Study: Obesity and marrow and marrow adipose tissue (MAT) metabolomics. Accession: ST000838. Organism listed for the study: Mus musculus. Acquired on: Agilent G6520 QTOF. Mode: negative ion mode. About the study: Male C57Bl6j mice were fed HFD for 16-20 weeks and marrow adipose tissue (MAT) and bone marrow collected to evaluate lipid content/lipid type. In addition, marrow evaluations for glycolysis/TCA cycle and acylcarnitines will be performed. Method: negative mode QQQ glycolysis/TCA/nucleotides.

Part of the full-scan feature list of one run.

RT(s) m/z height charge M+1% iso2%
34 241.218 7.1e2 - - -
34 461.267 3.8e2 - - -
35 352.859 5.7e2 - - -
35 488.270 3.4e2 - - -
36 503.266 4.5e2 - - -
36 501.261 3.7e2 - - -
37 198.955 4.5e2 - - -
37 153.868 3.8e2 - - -
38 621.317 7.5e2 - - -
38 116.073 7.0e2 - - -
38 314.907 4.6e2 - - -
39 489.273 4.3e2 - - -
40 269.247 5.4e2 - - -
41 171.139 4.9e2 - - -
43 330.919 7.6e2 - - -
43 330.977 3.6e2 - - -
44 136.892 4.6e2 - - -
45 380.976 3.7e2 - - -
45 470.248 3.6e2 - - -
46 274.051 5.5e2 - - -
47 370.870 7.7e2 - - -
47 503.270 3.5e2 - - -
49 227.203 7.4e2 - - -
49 327.020 5.5e2 - - -
50 327.016 6.5e2 - - -
50 257.934 5.1e2 - - -
50 269.251 4.7e2 - - -
51 279.232 8.0e2 - - -
51 515.283 3.8e2 - - -
51 331.096 3.3e2 - - -
52 487.281 7.9e2 - - -
52 421.225 6.1e2 - - -
52 253.218 5.3e2 - - -
52 489.280 4.0e2 - - -
53 116.072 6.3e2 - - -
53 199.806 6.2e2 - - -
54 164.837 7.1e2 - - -
54 119.032 6.0e2 - - -
54 329.094 5.2e2 - - -
54 174.838 4.3e2 - - -
54 367.882 3.1e2 - - -
55 311.168 7.1e2 - - -
55 293.890 4.4e2 - - -
55 230.988 4.4e2 - - -
56 174.953 5.6e2 - - -
56 198.953 3.8e2 - - -
56 503.281 3.3e2 - - -
59 168.991 6.6e2 - - -
59 311.912 5.6e2 - - -
59 265.148 4.7e2 - - -
60 194.907 7.2e2 - - -
60 529.289 5.3e2 - - -
60 174.957 3.7e2 - - -
61 325.185 5.4e2 - - -
61 621.318 3.5e2 - - -
61 515.287 3.5e2 - - -
61 269.243 3.2e2 - - -
61 335.906 3.1e2 - - -
62 339.036 7.2e2 - - -
62 345.094 6.6e2 - - -
62 209.935 5.5e2 - - -
62 365.889 5.3e2 - - -
62 402.998 4.2e2 - - -
63 352.860 3.8e2 - - -
63 372.136 3.6e2 - - -
67 261.061 7.8e2 - - -
67 279.232 6.2e2 - - -
67 421.228 6.0e2 - - -
67 290.909 4.7e2 - - -
67 501.260 3.2e2 - - -
68 461.269 4.7e2 - - -
68 325.185 4.6e2 - - -
68 172.842 4.1e2 - - -
69 177.040 3.3e2 - - -
70 487.284 7.5e2 - - -
71 345.087 5.4e2 - - -
71 265.146 5.0e2 - - -
71 489.275 5.0e2 - - -
71 270.900 4.2e2 - - -
72 282.256 3.6e2 - - -
73 311.909 4.7e2 - - -
73 380.976 4.7e2 - - -
73 515.281 3.5e2 - - -
74 586.350 7.1e2 - - -
74 171.139 4.4e2 - - -
74 623.322 3.8e2 - - -
75 621.319 7.1e2 - - -
75 269.249 5.1e2 - - -
75 529.287 3.4e2 - - -
76 621.326 5.5e2 - - -
76 155.866 4.0e2 - - -
77 330.922 7.8e2 - - -
77 119.034 6.2e2 - - -
77 174.957 4.7e2 - - -
78 253.215 5.6e2 - - -
78 356.997 3.5e2 - - -
78 130.088 3.2e2 - - -
79 311.170 5.9e2 - - -
79 294.891 3.9e2 - - -
80 198.954 5.0e2 - - -
